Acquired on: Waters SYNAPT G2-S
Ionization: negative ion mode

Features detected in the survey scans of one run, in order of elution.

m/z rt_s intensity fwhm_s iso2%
445.171 193 4.4e3 17 -
397.150 193 3.5e3 45 -
349.150 193 2.6e3 17 -
357.117 193 1.7e3 17 -
359.134 197 1.9e4 17 -
229.017 197 1.1e4 13 -
381.117 197 5.6e3 17 -
321.154 197 4.3e3 25 -
162.023 197 4.2e3 17 -
267.134 202 2.1e4 15 -
439.159 202 9.1e3 20 -
341.123 202 5.9e3 25 -
195.066 202 2.8e3 28 -
233.042 202 2.3e3 20 -
303.054 202 1.6e3 28 -
285.133 202 1.5e3 20 -
393.062 205 6.5e3 15 -
477.174 205 4.4e3 28 -
335.152 205 3.8e3 20 -
255.123 205 2.2e3 33 -
369.081 205 1.6e3 20 -
245.048 209 8.5e4 24 -
327.107 209 1.3e4 32 -
449.200 209 1.2e4 15 -
363.164 209 9.0e3 20 -
447.221 209 7.1e3 15 -
481.130 209 5.8e3 15 -
273.043 209 4.1e3 20 -
253.107 209 3.3e3 15 -
471.183 209 2.9e3 25 -
233.012 209 2.4e3 28 -
283.117 209 2.1e3 15 -
371.095 209 1.8e3 28 -
313.037 209 1.7e3 40 -
515.209 209 1.6e3 28 -
361.149 213 2.2e4 17 -
383.131 213 7.7e3 17 -
385.149 213 4.2e3 17 -
425.180 213 3.9e3 17 -
135.045 213 2.2e3 25 -
399.127 213 2.2e3 17 -
197.081 217 2.5e4 17 -
387.201 217 2.2e4 12 -
219.063 217 2.0e4 17 -
153.092 217 8.0e3 20 -
229.017 217 7.4e3 17 -
141.092 217 3.4e3 32 -
455.188 217 3.3e3 12 -
183.102 217 2.9e3 17 -
185.082 217 2.4e3 20 -
217.048 217 2.2e3 17 -
427.120 217 2.1e3 17 -
287.051 217 1.9e3 20 -
245.138 217 1.9e3 12 -
407.063 217 1.8e3 17 -
347.170 217 1.7e3 28 -
411.200 217 1.7e3 28 -
135.081 217 1.6e3 17 -
257.150 222 2.7e4 21 -
207.063 222 5.4e3 21 -
243.123 222 3.1e3 13 -
273.006 222 2.9e3 17 -
309.042 222 1.8e3 32 -
387.107 222 1.5e3 25 -
389.028 225 7.0e3 13 -
343.138 225 6.4e3 17 -
367.102 225 2.6e3 20 -
381.117 225 2.0e3 25 -
325.091 230 1.4e4 20 -
393.078 230 4.9e3 15 -
445.181 230 3.5e3 23 -
447.221 230 2.1e3 20 -
459.148 233 3.2e4 17 -
481.130 233 1.3e4 17 -
385.167 233 9.5e3 20 -
445.204 233 5.7e3 17 -
241.107 233 4.0e3 36 -
263.089 233 3.9e3 17 -
473.128 233 3.8e3 17 -
335.132 233 3.7e3 12 -
283.117 233 3.1e3 17 -
197.117 233 2.6e3 17 -
377.144 233 2.1e3 25 -
359.133 237 2.5e4 16 -
183.102 237 1.5e4 15 -
427.120 237 1.3e4 15 -
457.132 237 1.2e4 12 -
479.115 237 5.6e3 12 -
399.164 237 3.4e3 23 -
247.154 237 3.1e3 25 -
245.138 237 2.2e3 20 -
201.022 237 2.1e3 32 -
293.102 237 2.1e3 20 -
453.137 237 1.5e3 33 -
425.144 242 1.1e5 20 -
204.066 242 9.1e4 12 -
217.017 242 4.2e4 13 -
387.074 242 3.6e3 13 -
389.179 242 1.7e3 25 -
401.181 245 2.5e3 20 -
174.956 250 3.7e3 88 -
361.149 253 5.1e3 16 -
532.146 253 3.7e3 16 -
481.242 253 2.7e3 25 -
447.186 253 2.2e3 16 -
445.205 253 1.9e3 16 -
429.136 253 1.5e3 28 -
485.164 258 1.4e5 12 -
187.097 258 9.0e4 15 -
345.154 258 7.1e4 15 -
209.079 258 4.2e4 15 -
507.146 258 3.1e4 17 -
572.250 258 5.7e3 12 -
277.066 258 4.4e3 20 -
375.164 258 3.0e3 20 -
259.027 262 8.4e3 12 -
427.196 262 7.5e3 17 -
396.111 262 5.7e3 20 -
449.200 262 3.2e3 20 -
399.129 262 3.0e3 25 -
431.190 262 2.5e3 20 -
411.200 262 2.3e3 28 -
443.153 262 1.6e3 17 -
421.111 262 1.6e3 33 -
373.148 265 4.5e3 20 -
112.986 265 2.1e3 88 -
337.137 270 1.8e4 17 -
243.123 270 5.8e3 20 -
389.143 270 3.4e3 17 -
265.104 270 2.7e3 20 -
183.102 270 2.4e3 24 -
455.188 270 2.3e3 25 -
345.154 273 1.5e6 12 2
269.150 273 1.2e6 17 1
637.292 273 1.0e5 20 -
251.139 273 2.3e4 17 -
145.062 273 2.1e4 17 -
207.150 273 1.2e4 17 -
361.148 273 8.4e3 25 -
369.074 273 7.7e3 17 -
375.164 273 5.4e3 17 -
385.185 273 4.8e3 17 -
368.065 273 1.9e3 25 -
405.175 278 1.3e5 17 -
485.164 278 2.6e4 21 -
427.157 278 1.1e4 17 -
445.207 278 3.8e3 17 -
361.185 278 3.3e3 25 -
429.108 278 3.2e3 25 -
285.133 278 1.6e3 37 -
425.143 282 1.6e4 17 -
201.022 282 9.9e3 17 -
385.146 282 4.9e3 17 -
383.152 282 3.4e3 12 -
217.017 287 9.2e3 15 -
363.164 287 2.3e3 20 -
549.115 290 4.1e3 12 -
201.113 290 3.3e3 23 -
267.123 290 3.1e3 20 -
509.237 290 2.6e3 16 -
399.183 290 1.7e3 25 -
617.102 290 1.7e3 36 -
345.155 293 1.8e6 12 -
413.142 293 9.3e4 12 -
389.090 293 8.7e4 12 -
481.129 293 9.3e3 12 -
411.072 293 7.7e3 12 -
433.206 293 5.9e3 15 -
445.078 293 5.5e3 12 -
444.072 293 4.5e3 15 -
403.112 293 3.0e3 23 -
490.076 293 2.6e3 12 -
494.054 293 1.9e3 12 -
475.112 293 1.7e3 12 -
497.095 293 1.7e3 25 -
199.098 298 2.5e3 20 -
398.127 302 8.4e3 23 -
543.279 302 6.1e3 23 -
383.170 302 3.0e3 16 -
355.103 302 2.1e3 12 -
425.180 306 1.5e4 13 -
513.232 306 5.2e3 12 -
185.118 306 5.2e3 16 -
493.167 306 3.2e3 16 -
427.195 306 2.4e3 21 -
389.145 306 2.0e3 16 -
411.125 306 1.9e3 21 -
345.154 310 2.0e5 16 2
413.141 310 2.3e4 16 -
243.123 310 2.0e4 16 -
265.105 310 9.4e3 20 -
199.134 310 7.7e3 12 -
481.129 310 4.0e3 20 -
229.018 310 3.9e3 21 -
455.154 310 3.5e3 16 -
361.149 310 3.2e3 20 -
549.115 310 2.3e3 20 -
217.017 310 1.6e3 16 -
477.101 315 1.0e4 15 7
272.095 315 6.1e3 20 -
263.128 315 3.5e3 23 -
499.083 315 3.2e3 23 -
273.170 315 3.2e3 20 -
413.217 315 1.8e3 23 -
174.956 318 4.0e3 96 -
411.200 318 3.7e3 16 -
145.931 318 2.2e3 108 -
437.107 322 6.3e3 12 -
443.190 322 2.5e3 15 -
112.986 326 3.5e3 45 -
239.903 326 1.8e3 80 -
285.042 326 1.6e3 16 -
274.111 330 6.4e3 23 -
409.184 330 5.3e3 25 -
273.169 330 1.9e3 16 -
248.960 330 1.7e3 53 -
473.144 335 6.9e4 13 -
199.098 335 4.1e3 20 -
445.188 335 3.8e3 13 -
221.079 335 3.3e3 37 -
185.118 335 2.0e3 21 -
439.160 338 4.4e5 16 -
461.141 338 9.3e4 16 -
543.279 338 7.9e4 16 -
611.265 338 1.0e4 28 -
339.108 338 6.5e3 28 -
383.134 338 4.2e3 33 -
385.168 338 2.6e3 25 -
377.181 343 6.8e3 15 -
243.123 343 2.8e3 15 -
313.109 343 2.3e3 15 -
399.163 343 2.3e3 20 -
265.105 343 1.7e3 40 -
400.143 346 9.3e3 15 -
385.149 346 5.9e3 17 -
181.086 346 2.0e3 15 -
437.144 346 1.9e3 20 -
347.171 350 3.2e4 25 -
385.186 350 5.5e3 20 -
383.170 350 5.3e3 24 -
415.158 350 4.5e3 20 -
346.159 350 3.0e3 33 -
679.253 350 2.6e3 48 -
455.153 350 2.3e3 20 -
198.113 355 4.1e4 20 -
283.118 355 4.0e4 17 -
269.150 355 3.3e4 28 -
381.027 355 1.3e4 20 -
239.128 355 1.0e4 25 -
435.221 355 4.3e3 17 -
431.086 355 2.2e3 25 -
429.212 358 1.3e4 37 -
477.233 358 9.0e3 25 -
199.098 358 7.0e3 25 -
413.143 358 4.4e3 28 -
243.124 358 3.4e3 21 -
449.202 358 3.1e3 32 -
401.180 358 3.0e3 29 -
499.215 358 2.3e3 52 -
409.148 358 2.3e3 29 -
283.165 358 1.9e3 17 -
259.155 358 1.8e3 33 -
541.264 363 5.1e5 17 6
609.251 363 4.0e4 20 -
427.160 363 3.9e4 17 -
445.207 363 3.4e4 17 -
495.222 363 2.3e4 17 -
281.103 363 8.5e3 25 -
449.142 363 7.2e3 25 -
448.161 363 6.6e3 33 -
381.138 363 4.5e3 20 -
361.151 363 4.4e3 40 -
269.175 363 4.3e3 25 -
274.111 363 4.2e3 17 -
237.113 363 3.6e3 29 -
443.191 363 2.8e3 20 -
407.191 363 2.3e3 21 -
183.103 363 2.2e3 17 -
453.175 366 3.9e4 17 -
439.160 366 2.5e4 13 -
345.155 366 1.7e4 28 -
297.133 366 1.1e4 17 -
201.113 366 8.0e3 17 -
317.124 366 5.7e3 17 -
431.227 366 5.4e3 37 -
411.164 366 4.3e3 42 -
385.111 366 3.6e3 25 -
476.157 366 2.4e3 15 -
461.142 366 2.1e3 25 -
336.148 366 1.9e3 20 -
185.119 366 1.9e3 17 -
383.152 371 2.1e4 12 -
537.233 371 1.1e4 20 -
387.201 371 1.0e4 15 -
431.191 371 8.7e3 37 -
389.218 371 8.2e3 15 -
377.181 371 7.7e3 12 -
246.075 371 3.8e3 20 -
363.165 371 3.6e3 20 -
403.160 371 2.1e3 29 -
399.163 371 1.6e3 24 -
179.108 371 1.5e3 25 -
475.217 371 1.5e3 62 -
462.176 375 1.4e5 20 -
447.222 375 6.0e3 17 -
359.135 375 4.8e3 12 -
271.120 375 4.1e3 24 -
435.223 375 2.9e3 25 -
269.139 375 2.9e3 17 -
293.150 375 2.7e3 17 -
577.225 375 2.4e3 20 -
433.207 378 1.1e5 12 -
213.113 378 4.5e4 20 -
385.168 378 2.2e4 20 -
155.108 378 2.1e4 34 -
455.189 378 1.7e4 15 -
425.181 378 1.3e4 15 -
235.095 378 1.0e4 29 -
483.258 378 6.1e3 29 -
267.123 378 3.2e3 15 -
405.175 378 2.8e3 20 -
287.150 378 1.9e3 15 -
447.163 378 1.9e3 29 -
503.248 378 1.7e3 32 -
255.160 378 1.6e3 54 -
539.248 383 3.2e5 15 -
387.165 383 7.3e4 17 -
295.166 383 5.5e3 20 -
523.253 383 4.0e3 17 -
169.123 383 3.2e3 22 -
273.170 383 3.2e3 34 -
509.238 383 2.7e3 29 -
281.139 383 2.1e3 37 -
299.185 383 1.9e3 24 -
525.231 383 1.9e3 25 -
510.240 383 1.7e3 32 -
481.242 387 3.0e5 22 -
352.085 387 2.7e5 17 -
341.123 387 7.3e4 17 -
272.129 387 5.4e4 17 -
165.092 387 2.3e4 17 -
409.110 387 1.9e4 17 -
437.180 387 1.5e4 20 -
549.230 387 1.5e4 25 -
511.253 387 1.4e4 17 -
411.201 387 1.3e4 32 -
469.169 387 6.3e3 20 -
385.149 387 5.1e3 25 -
359.170 387 4.1e3 22 -
257.139 387 3.8e3 13 -
145.062 387 3.4e3 22 -
311.149 387 3.0e3 20 -
531.277 387 1.7e3 42 -
579.239 387 1.6e3 29 -
525.269 392 3.9e4 22 -
373.149 392 2.4e4 20 -
225.113 392 5.1e3 36 -
383.152 392 5.1e3 20 -
474.175 392 4.8e3 17 -
391.196 392 4.1e3 49 -
477.211 392 4.1e3 25 -
593.254 392 2.9e3 32 -
403.196 392 2.4e3 29 -
425.142 392 2.4e3 25 -
157.014 392 1.8e3 41 -
417.176 392 1.6e3 29 -
479.227 395 3.2e5 17 -
343.139 395 2.5e5 20 -
327.144 395 1.1e5 13 -
175.025 395 5.4e4 20 -
113.025 395 4.4e4 20 -
411.126 395 3.7e4 20 -
167.108 395 3.4e4 17 -
389.180 395 3.4e4 17 -
527.283 395 1.4e4 13 -
377.217 395 6.7e3 34 -
331.139 395 6.3e3 17 -
429.175 395 4.6e3 42 -
442.188 395 3.2e3 24 -
427.160 395 2.6e3 20 -
103.004 395 2.5e3 20 -
162.023 395 2.4e3 29 -
473.237 395 2.3e3 20 -
325.200 395 1.7e3 20 -
467.225 395 1.6e3 25 -
313.164 395 1.5e3 41 -
399.125 395 1.5e3 20 -
467.190 400 1.4e5 20 -
415.196 400 1.5e4 20 -
367.211 400 1.5e4 20 -
581.258 400 1.3e4 12 -
314.141 400 6.8e3 16 -
509.237 400 5.3e3 32 -
215.128 400 4.4e3 12 -
507.220 400 3.7e3 20 -
483.185 400 3.0e3 12 -
515.284 400 1.5e3 54 -
329.159 404 1.2e5 17 -
305.160 404 1.1e5 17 -
526.246 404 1.4e4 20 -
